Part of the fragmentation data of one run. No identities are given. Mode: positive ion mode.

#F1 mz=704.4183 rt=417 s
185.0716 <15>
245.1111 <12>
255.2412 <14>
283.1789 <10>
309.1780 <12>
338.3436 <10>
366.8703 <13>
379.1668 <10>
385.0462 <14>
402.8493 <14>
432.1705 <18>
441.2316 <21>
516.2148 <21>
525.2546 <12>
530.6620 <12>
532.3317 <21>
533.1949 <12>
538.8635 <10>
541.1636 <14>
550.7891 <12>
552.5076 <12>
559.1180 <18>
561.4877 <16>
562.5046 <10>
563.4877 <15>
565.4489 <13>
570.7996 <19>
579.2354 <15>
589.5252 <10>
591.3560 <50>
592.3367 <21>
630.0667 <9>
661.0330 <10>
662.1825 <19>
675.9896 <13>
704.4241 <100>

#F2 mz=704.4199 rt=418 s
201.1693 <7>
255.2380 <11>
283.1256 <11>
283.1765 <10>
283.2148 <7>
313.1539 <7>
321.9645 <7>
325.2278 <6>
361.1876 <6>
369.2184 <8>
375.0690 <6>
382.9354 <9>
403.1742 <7>
416.3721 <8>
421.1856 <7>
422.9076 <9>
428.2151 <6>
441.2376 <9>
451.2178 <9>
457.9709 <8>
460.2381 <6>
479.2878 <9>
480.2728 <7>
488.2787 <8>
510.2483 <6>
552.5065 <7>
561.4890 <10>
587.1187 <12>
591.3351 <10>
591.5519 <11>
592.3306 <7>
657.3443 <7>
659.2097 <7>
701.5894 <7>
702.3932 <7>
704.4227 <100>

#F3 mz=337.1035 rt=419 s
191.9448 <16>
194.0730 <11>
195.1178 <12>
203.0847 <14>
223.1111 <100>
224.1205 <13>
226.1307 <9>
256.2579 <13>
256.9326 <12>
280.0468 <8>
280.1482 <18>
292.1208 <11>
301.1598 <9>
309.1318 <13>
317.1380 <12>
319.1978 <17>

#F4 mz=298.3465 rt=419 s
165.0628 <7>
183.1213 <27>
184.0897 <19>
186.2209 <34>
187.8540 <16>
195.1214 <32>
197.1390 <23>
202.8097 <15>
206.1126 <18>
211.1484 <19>
223.1048 <13>
236.0995 <23>
253.1931 <22>
257.0220 <18>
268.0102 <22>
275.1497 <31>
282.0518 <20>
293.1696 <15>
298.3446 <100>

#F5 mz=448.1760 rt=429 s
171.0676 <5>
211.0511 <2>
225.0394 <4>
232.0361 <3>
232.0502 <3>
239.1361 <3>
240.1413 <3>
253.1379 <2>
258.0536 <3>
274.0531 <4>
284.2297 <3>
296.2460 <3>
301.1538 <3>
309.2077 <4>
311.0935 <3>
324.3260 <5>
346.3092 <7>
357.0128 <4>
360.1348 <3>
369.2411 <4>
374.0566 <3>
375.2155 <3>
376.0844 <2>
378.1351 <2>
379.9242 <3>
381.1999 <3>
391.3639 <17>
392.3685 <3>
404.0566 <3>
404.1848 <100>
405.1883 <10>
412.0567 <4>
448.1733 <25>

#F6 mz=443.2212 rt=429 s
184.0383 <37>
185.0535 <17>
198.0594 <26>
210.0570 <97>
212.9432 <12>
226.0540 <15>
228.0710 <58>
229.0745 <10>
231.0738 <10>
232.0296 <11>
254.1758 <21>
258.0531 <14>
265.0330 <18>
272.0541 <65>
273.0534 <15>
275.0633 <18>
275.1643 <13>
279.9981 <12>
280.1371 <15>
303.2597 <12>
308.9582 <9>
313.0899 <12>
316.9800 <12>
327.0340 <17>
331.1187 <10>
331.2128 <10>
340.3223 <19>
369.1529 <11>
373.1609 <12>
374.1893 <16>
377.1436 <23>
382.2053 <100>
383.2043 <26>
388.2651 <9>
404.2107 <11>
421.1993 <12>

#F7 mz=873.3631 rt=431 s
404.1862 <11>
405.1919 <4>
448.1754 <100>
449.1795 <22>
450.1791 <8>

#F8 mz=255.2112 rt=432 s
165.9781 <14>
166.9868 <17>
168.9774 <5>
172.1665 <7>
173.1345 <27>
174.1341 <16>
185.1320 <16>
199.9666 <100>
200.0156 <5>
200.9690 <4>
201.1653 <3>
201.9579 <2>
211.0580 <6>
213.1581 <2>
253.1574 <5>

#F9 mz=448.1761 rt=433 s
232.0404 <5>
255.2070 <3>
404.1861 <100>
405.1877 <27>
406.1834 <5>
448.1765 <99>

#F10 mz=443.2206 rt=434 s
184.0447 <19>
194.1679 <7>
210.0601 <38>
210.1385 <7>
211.0636 <10>
212.0025 <8>
220.1218 <7>
228.0700 <49>
231.0812 <7>
236.1291 <12>
253.2038 <7>
254.1723 <9>
256.0753 <8>
272.0568 <100>
274.0508 <7>
276.0128 <7>
284.0929 <4>
305.2734 <5>
310.0990 <6>
346.0229 <8>
357.1700 <6>
358.1793 <5>
371.2443 <9>
374.0841 <6>
375.1804 <10>
382.2055 <40>
384.2060 <8>
384.3342 <5>
393.1928 <12>
401.2458 <8>
404.1805 <6>
406.2520 <5>
407.0570 <5>
417.2234 <12>
435.2108 <5>
441.2605 <24>

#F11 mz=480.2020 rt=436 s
179.0222 <52>
184.0437 <60>
210.0591 <100>
225.2224 <37>
228.0612 <38>
228.0862 <36>
228.1033 <46>
232.8260 <19>
235.0536 <36>
242.2779 <47>
247.2185 <38>
254.0194 <33>
278.0276 <38>
290.9352 <36>
298.1813 <37>
298.7188 <36>
345.1683 <32>
357.1718 <49>
369.2481 <36>
371.0796 <40>
374.3110 <40>
381.0312 <42>
384.2019 <35>
397.2428 <42>
398.0693 <39>
404.1880 <95>
405.1931 <84>
411.1481 <28>
418.2051 <22>
420.2793 <47>
435.2143 <19>
480.2060 <53>

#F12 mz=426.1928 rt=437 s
190.1192 <11>
206.1181 <16>
210.0555 <10>
233.1509 <18>
236.0270 <13>
249.2614 <16>
251.0417 <16>
252.0349 <7>
266.0082 <17>
272.0570 <79>
282.1441 <15>
316.1530 <10>
324.3250 <100>
325.3225 <15>
326.0306 <5>
326.3298 <14>
330.2368 <16>
334.9601 <10>
347.1407 <17>
357.2296 <6>
363.1881 <16>
363.2290 <21>
375.1813 <14>
382.2168 <24>
383.2408 <14>
391.2010 <19>
394.1914 <10>
407.1526 <12>

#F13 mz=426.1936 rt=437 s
190.0421 <12>
208.1553 <16>
215.9949 <9>
222.9983 <8>
234.0188 <9>
246.9913 <11>
248.2504 <8>
262.0147 <9>
272.0560 <38>
299.0696 <9>
300.0814 <7>
301.0795 <17>
312.1106 <10>
324.3246 <100>
325.2783 <8>
325.3340 <31>
326.3326 <13>
329.0710 <20>
344.0846 <42>
345.2029 <7>
347.0915 <8>
367.1076 <5>
382.1830 <6>
419.5027 <8>
423.3185 <8>

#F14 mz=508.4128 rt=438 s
194.1483 <3>
203.1453 <5>
222.1579 <6>
234.1479 <4>
237.9519 <3>
247.2130 <4>
262.8615 <4>
269.1915 <5>
271.1891 <2>
285.0085 <3>
299.9098 <3>
325.2363 <3>
327.3071 <2>
353.2429 <2>
354.2464 <2>
358.0796 <3>
364.7182 <4>
392.2976 <3>
404.1860 <4>
409.0908 <3>
409.3100 <100>
410.3138 <21>
411.3180 <3>
412.6637 <2>
415.2412 <3>
433.9486 <3>
448.1774 <7>
449.1823 <2>
450.2235 <2>
452.5031 <2>
454.0520 <3>
456.1797 <3>
474.2173 <3>
484.1621 <3>

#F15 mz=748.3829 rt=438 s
184.0711 <2>
186.0811 <2>
196.0034 <2>
223.1452 <2>
224.0420 <2>
309.1926 <2>
321.1198 <2>
404.1868 <16>
405.1927 <2>
414.2646 <2>
417.1741 <3>
425.6535 <2>
448.1750 <100>
449.1792 <19>
450.1729 <7>
544.3947 <2>
574.3224 <2>
575.5132 <2>
665.3163 <2>
715.5944 <2>
745.2261 <2>

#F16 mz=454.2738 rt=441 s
175.0318 <3>
177.0938 <5>
188.0548 <3>
192.8882 <5>
239.1442 <100>
240.1480 <29>
241.1518 <4>
242.1174 <3>
279.1063 <4>
280.1454 <3>
281.1542 <18>
291.0479 <3>
295.1545 <5>
299.7936 <2>
319.1935 <4>
339.2224 <3>
342.1724 <3>
343.2047 <6>
353.2389 <3>
393.2328 <3>
399.3580 <4>
407.2436 <4>
421.4065 <2>
451.1985 <4>

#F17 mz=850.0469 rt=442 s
204.0809 <14>
208.1207 <13>
256.9733 <17>
283.2593 <35>
284.0544 <18>
299.2676 <12>
301.1412 <19>
341.3225 <21>
358.7053 <16>
372.6935 <18>
413.2705 <22>
424.2378 <18>
437.2330 <13>
443.1472 <13>
460.7939 <12>
480.2057 <18>
502.3240 <14>
523.4697 <15>
551.5011 <15>
555.0071 <15>
573.4803 <15>
575.5016 <26>
589.5403 <28>
595.2393 <17>
595.3077 <15>
616.2487 <13>
648.5755 <13>
649.9360 <15>
676.9797 <13>
682.6208 <20>
745.2684 <15>
808.0027 <100>
809.0022 <29>
824.9630 <19>
833.5197 <15>
847.8211 <15>

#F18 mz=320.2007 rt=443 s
177.1299 <55>
197.0979 <100>
201.1236 <31>
225.1481 <26>
226.1346 <23>
226.1659 <23>
235.1069 <39>
236.2329 <54>
237.1718 <35>
245.1506 <47>
247.2076 <32>
253.1180 <45>
255.2057 <40>
266.1572 <39>
272.0338 <33>
273.0737 <37>
287.1401 <28>
289.1478 <21>
304.1167 <22>
318.3223 <37>

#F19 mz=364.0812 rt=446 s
166.9846 <21>
168.0030 <13>
184.0862 <8>
190.1579 <10>
191.1454 <16>
199.0455 <10>
208.2030 <13>
218.1953 <10>
219.1886 <11>
223.1082 <10>
236.2009 <100>
245.0255 <10>
246.0958 <10>
249.8989 <10>
252.0490 <7>
257.0308 <5>
260.0173 <33>
278.2010 <9>
286.0418 <10>
309.0825 <11>
361.3548 <13>
362.1308 <14>

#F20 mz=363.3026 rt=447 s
167.1448 <20>
169.1043 <10>
192.1510 <7>
208.1102 <11>
218.1823 <7>
219.1851 <10>
225.9060 <9>
236.1999 <100>
237.2055 <25>
246.1185 <15>
250.1693 <11>
271.1033 <5>
286.0340 <34>
286.0636 <9>
290.0936 <14>
304.2588 <9>
324.1906 <8>
325.2112 <9>
341.1117 <8>
341.3116 <9>

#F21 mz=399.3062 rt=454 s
170.1001 <4>
202.0816 <4>
204.8379 <12>
219.0791 <6>
244.0921 <4>
262.2134 <5>
266.0737 <7>
289.0868 <4>
293.1750 <4>
311.1245 <5>
343.1745 <4>
352.1699 <5>
361.1090 <6>
365.1354 <11>
381.1834 <10>
381.2186 <5>
399.3045 <100>

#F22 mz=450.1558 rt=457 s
183.0762 <6>
184.0901 <11>
189.1229 <9>
199.0721 <6>
199.1136 <7>
199.1496 <6>
208.0299 <6>
213.1275 <7>
215.1648 <7>
220.1175 <10>
221.1054 <6>
223.1102 <7>
227.1094 <24>
250.1359 <7>
255.1770 <7>
259.9335 <7>
260.0205 <37>
269.1539 <39>
283.1736 <31>
289.1132 <8>
293.2486 <7>
300.0443 <8>
316.0835 <100>
317.0880 <25>
318.0824 <18>
337.1782 <10>
338.2147 <8>
354.1560 <7>
356.1153 <23>
375.1515 <10>
394.0911 <74>
395.1084 <25>
396.0901 <15>
405.1767 <6>
447.4272 <8>
450.1519 <82>

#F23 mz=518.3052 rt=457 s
188.1490 <28>
189.1477 <22>
216.1398 <17>
228.0721 <7>
229.1107 <10>
237.1219 <13>
239.1530 <5>
251.0934 <6>
254.1185 <5>
271.0227 <9>
287.1380 <23>
308.1994 <8>
310.1812 <50>
310.2400 <9>
315.1706 <9>
320.2290 <11>
325.0893 <6>
328.1260 <5>
335.2709 <7>
336.1869 <18>
337.2243 <6>
347.1891 <7>
354.2359 <8>
357.1458 <8>
362.2126 <6>
377.2128 <7>
391.1985 <9>
393.0234 <5>
414.2427 <100>
415.2488 <27>
416.2503 <18>
419.2009 <6>
499.0822 <8>
501.2342 <11>
516.1437 <7>
516.4525 <7>

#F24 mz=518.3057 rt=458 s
165.0701 <12>
167.9864 <10>
183.0786 <8>
185.1402 <7>
188.1425 <38>
189.1546 <12>
199.9678 <7>
209.0841 <8>
216.1342 <5>
228.0924 <10>
254.1156 <11>
267.1594 <8>
281.2435 <10>
287.1473 <16>
295.1853 <5>
302.1519 <7>
303.0380 <7>
310.1785 <28>
311.1272 <12>
311.1746 <11>
332.1701 <12>
335.1467 <7>
336.1907 <6>
336.2186 <12>
353.2001 <11>
391.2034 <13>
399.1669 <7>
405.1967 <5>
414.2402 <100>
415.2468 <27>
417.2746 <6>
454.9287 <10>
462.2859 <6>
493.1769 <6>
502.3372 <8>
518.2993 <11>

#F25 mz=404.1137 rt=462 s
181.0340 <12>
191.1438 <46>
199.0163 <12>
223.1088 <47>
224.1178 <17>
225.0508 <17>
230.1620 <13>
232.1299 <29>
237.1281 <19>
238.0973 <21>
238.1361 <22>
255.0868 <25>
257.0014 <11>
265.0521 <21>
275.2368 <51>
276.2405 <25>
300.0489 <27>
317.1994 <26>
321.2529 <19>
326.0661 <16>
337.2062 <14>
341.2336 <13>
342.1863 <12>
343.2319 <12>
344.2850 <13>
347.1971 <46>
348.1972 <12>
351.2002 <14>
359.1914 <17>
370.1219 <44>
371.1420 <15>
372.1421 <14>
377.1961 <33>
384.3255 <11>
402.3777 <12>
404.1100 <100>

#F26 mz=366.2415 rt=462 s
168.9979 <10>
231.0821 <8>
251.1911 <11>
263.2019 <7>
281.1571 <3>
284.1601 <8>
284.2926 <14>
305.2462 <10>
324.3266 <5>
338.3563 <6>
340.2051 <5>
346.1595 <6>
348.1449 <7>
350.2082 <8>
351.2243 <6>
364.3510 <7>
366.2401 <100>

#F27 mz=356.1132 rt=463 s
168.0084 <5>
168.9965 <4>
173.0310 <7>
173.1005 <3>
175.1112 <6>
179.9947 <8>
183.1091 <3>
189.1256 <8>
190.1353 <13>
194.0096 <4>
198.1873 <3>
206.0149 <5>
207.0847 <5>
208.0950 <10>
237.2161 <4>
241.0547 <3>
244.1447 <3>
250.1541 <3>
265.0566 <9>
266.0625 <15>
267.0698 <8>
267.1185 <4>
268.0754 <3>
281.0854 <3>
297.1146 <5>
300.0505 <36>
301.0482 <5>
302.0474 <5>
308.1079 <7>
310.1099 <4>
322.1195 <15>
323.1279 <12>
325.1264 <4>
336.3268 <9>
341.2154 <4>
356.1123 <100>

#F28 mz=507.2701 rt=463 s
189.1244 <6>
202.1004 <5>
222.1221 <5>
243.0078 <4>
248.0445 <4>
249.1055 <7>
250.0941 <3>
255.1243 <6>
258.9944 <6>
259.0341 <4>
261.1464 <5>
274.9778 <6>
283.0179 <3>
293.0941 <3>
298.9686 <2>
340.2141 <5>
343.2922 <4>
347.1917 <6>
359.1848 <7>
383.2915 <5>
395.8951 <4>
398.9555 <4>
412.7897 <4>
421.7961 <6>
423.0642 <3>
425.9826 <7>
426.9862 <5>
443.3658 <4>
451.0493 <6>
455.1322 <7>
467.3313 <4>
468.3691 <4>
487.3837 <3>
494.9439 <3>
505.3289 <8>
507.2706 <100>

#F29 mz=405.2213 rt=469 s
167.9914 <7>
183.0798 <6>
190.0528 <4>
190.0752 <4>
190.8484 <8>
192.0954 <5>
193.1006 <13>
195.1143 <5>
205.0672 <4>
206.1079 <3>
207.0850 <8>
220.0898 <5>
221.0912 <11>
234.1006 <4>
238.2410 <8>
246.1396 <4>
246.9753 <7>
249.1275 <100>
250.1309 <6>
251.1373 <3>
275.2323 <3>
275.2489 <3>
300.1553 <4>
301.0538 <5>
303.0743 <4>
309.0339 <4>
309.1617 <4>
326.2063 <4>
327.1731 <89>
328.1728 <23>
328.9254 <4>
386.3260 <6>
395.2084 <3>
402.4011 <5>
403.3880 <3>

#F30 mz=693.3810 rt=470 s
185.0852 <2>
193.1123 <3>
199.0976 <2>
211.1266 <2>
283.2623 <13>
284.2637 <4>
285.0711 <2>
296.1629 <2>
305.2477 <4>
311.2918 <11>
312.2934 <6>
316.2142 <2>
337.9629 <2>
348.1824 <2>
371.0679 <3>
387.1752 <3>
404.9809 <2>
415.2642 <2>
421.2344 <3>
458.6612 <3>
467.9286 <3>
481.2451 <3>
489.9952 <3>
517.0518 <3>
523.2712 <2>
524.4813 <2>
544.2842 <3>
566.8856 <4>
575.5106 <5>
597.4894 <3>
599.4996 <2>
600.9059 <2>
654.3560 <2>
675.4157 <3>
690.3226 <3>
693.3853 <100>

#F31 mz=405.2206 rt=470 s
192.0931 <5>
206.0150 <5>
207.0793 <12>
209.9929 <9>
221.0971 <6>
223.0717 <7>
225.0427 <7>
226.9498 <4>
234.1037 <6>
235.1062 <5>
241.0723 <7>
249.1274 <100>
250.1284 <12>
254.9527 <7>
257.1359 <4>
275.2348 <8>
276.2158 <4>
293.0425 <6>
299.1441 <4>
302.0573 <7>
310.3098 <6>
327.1758 <87>
328.1721 <12>
335.1653 <4>
355.2115 <5>
402.2873 <4>
402.4018 <5>

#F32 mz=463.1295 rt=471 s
193.1043 <7>
209.0134 <8>
211.0057 <8>
223.0647 <29>
224.0450 <3>
224.0651 <8>
225.0480 <18>
226.0500 <13>
227.0377 <7>
235.9675 <6>
251.9849 <8>
256.9459 <7>
271.0932 <6>
281.0533 <20>
282.0594 <7>
283.0293 <10>
285.0080 <13>
299.0604 <100>
300.0627 <23>
301.0521 <6>
317.0702 <5>
329.3026 <8>
342.3118 <9>
355.0781 <4>
359.0272 <6>
373.2202 <3>
383.3113 <52>
411.9343 <5>
421.0943 <8>
425.3066 <7>
426.7017 <3>
437.2301 <5>
443.3534 <8>
460.2772 <6>

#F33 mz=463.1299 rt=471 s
206.9472 <15>
207.9868 <9>
208.0372 <12>
219.1170 <17>
223.0631 <71>
225.0457 <50>
226.0412 <17>
227.0376 <19>
229.0175 <10>
230.8963 <10>
232.9917 <13>
233.9650 <10>
246.0377 <10>
252.0618 <13>
266.9996 <20>
278.1596 <12>
281.0490 <39>
282.0493 <24>
292.0691 <11>
293.2628 <10>
293.9998 <13>
296.0063 <13>
296.1622 <15>
297.1900 <10>
299.0617 <100>
300.0622 <22>
301.0679 <13>
303.0157 <10>
303.1937 <12>
359.0233 <12>
366.2185 <15>
383.3123 <11>
405.2988 <12>
413.2355 <10>
442.3932 <13>
460.4543 <11>

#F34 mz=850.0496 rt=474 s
211.0418 <9>
251.0241 <8>
281.1512 <11>
285.0102 <9>
293.2117 <11>
299.2602 <18>
338.2130 <8>
369.2458 <9>
397.2878 <9>
411.3002 <8>
502.3347 <8>
505.3198 <11>
534.3052 <9>
537.4855 <10>
551.5261 <11>
553.5056 <10>
573.4359 <8>
573.4741 <11>
575.4963 <29>
576.5124 <8>
589.5210 <9>
636.6730 <8>
651.0578 <8>
665.6408 <10>
720.3896 <8>
731.4115 <10>
749.2353 <9>
754.0325 <8>
780.6111 <8>
793.3826 <10>
808.0015 <100>
808.0720 <9>
808.2174 <10>
809.0154 <16>
809.3674 <10>
847.4424 <11>

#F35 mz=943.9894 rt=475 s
201.1083 <16>
206.0553 <13>
249.1661 <14>
283.0181 <12>
283.1655 <16>
301.3033 <16>
311.2934 <100>
312.3037 <31>
331.1482 <15>
355.7899 <12>
375.2124 <13>
395.2349 <14>
443.8681 <16>
466.9099 <15>
473.1933 <12>
487.2542 <12>
522.3738 <13>
523.7997 <13>
551.1337 <13>
584.3428 <15>
604.6896 <16>
616.3804 <13>
618.5635 <13>
629.2490 <12>
654.3854 <14>
676.4035 <15>
682.6243 <23>
683.6309 <13>
707.3934 <24>
759.4908 <17>
766.8378 <19>
781.5569 <12>
806.8260 <15>
873.1979 <17>
942.0488 <15>
943.9755 <25>

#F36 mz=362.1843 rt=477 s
203.0260 <10>
221.0838 <15>
225.1052 <13>
229.1427 <9>
248.1154 <39>
252.1472 <14>
257.1235 <13>
267.0973 <18>
268.3058 <12>
269.0691 <15>
269.3138 <11>
283.2603 <12>
285.0671 <9>
285.0954 <24>
286.1019 <26>
298.1632 <45>
303.1068 <76>
304.1143 <18>
321.1189 <9>
331.0698 <11>
332.0692 <16>
337.0559 <12>
340.3464 <17>
341.3367 <10>
353.1763 <10>
360.2346 <15>
360.3596 <100>
362.1807 <46>

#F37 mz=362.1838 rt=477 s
208.0816 <29>
217.0808 <13>
233.1310 <15>
234.1176 <35>
239.1640 <19>
248.1106 <49>
257.1184 <57>
268.2996 <68>
269.2997 <27>
283.2607 <22>
285.1019 <85>
286.0226 <17>
298.1553 <46>
303.1112 <100>
304.1136 <48>
321.1237 <21>
332.0765 <24>
340.3290 <27>
360.3633 <51>

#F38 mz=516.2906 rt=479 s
186.1233 <4>
191.1434 <8>
198.1288 <4>
225.1293 <7>
233.1295 <3>
283.2617 <3>
301.2146 <3>
311.2950 <3>
329.1388 <7>
347.2511 <3>
353.2693 <4>
381.2339 <4>
381.4142 <4>
382.9807 <4>
404.2157 <4>
414.9982 <2>
433.0265 <5>
434.2073 <100>
435.2124 <24>
439.1381 <2>
461.3577 <3>
471.2892 <5>
481.3126 <5>
485.3597 <3>
514.5258 <4>
516.2862 <39>

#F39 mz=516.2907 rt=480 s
215.9462 <3>
225.1391 <3>
233.9969 <3>
253.1103 <2>
268.9205 <3>
273.9967 <3>
311.3014 <2>
318.1961 <2>
329.1357 <5>
330.1503 <4>
351.0112 <3>
356.1622 <2>
364.9277 <2>
367.1103 <2>
368.3561 <2>
377.2267 <2>
380.1820 <2>
393.2169 <4>
405.2205 <4>
412.6746 <3>
416.2754 <2>
434.2112 <100>
435.0135 <2>
435.2141 <25>
436.2185 <5>
437.2262 <3>
453.0830 <3>
462.2824 <2>
471.2978 <3>
477.3376 <4>
481.2552 <3>
516.2861 <33>

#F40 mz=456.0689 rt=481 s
175.0343 <2>
179.9941 <17>
181.0016 <7>
182.0110 <11>
191.9930 <19>
192.9971 <3>
194.0087 <4>
207.0051 <100>
208.0085 <15>
208.9996 <10>
228.0894 <6>
240.0854 <2>
255.0952 <36>
256.1021 <7>
257.1086 <5>
272.0564 <32>
273.0605 <8>
289.0822 <98>
290.0877 <24>
291.0814 <7>
312.9924 <5>
313.9938 <4>

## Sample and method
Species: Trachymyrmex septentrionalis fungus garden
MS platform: maXis
Method: C18 reversed phase, ESI, maXis Q-TOF
Material: fungus garden
Extract: dichloromethane/methanol
Title: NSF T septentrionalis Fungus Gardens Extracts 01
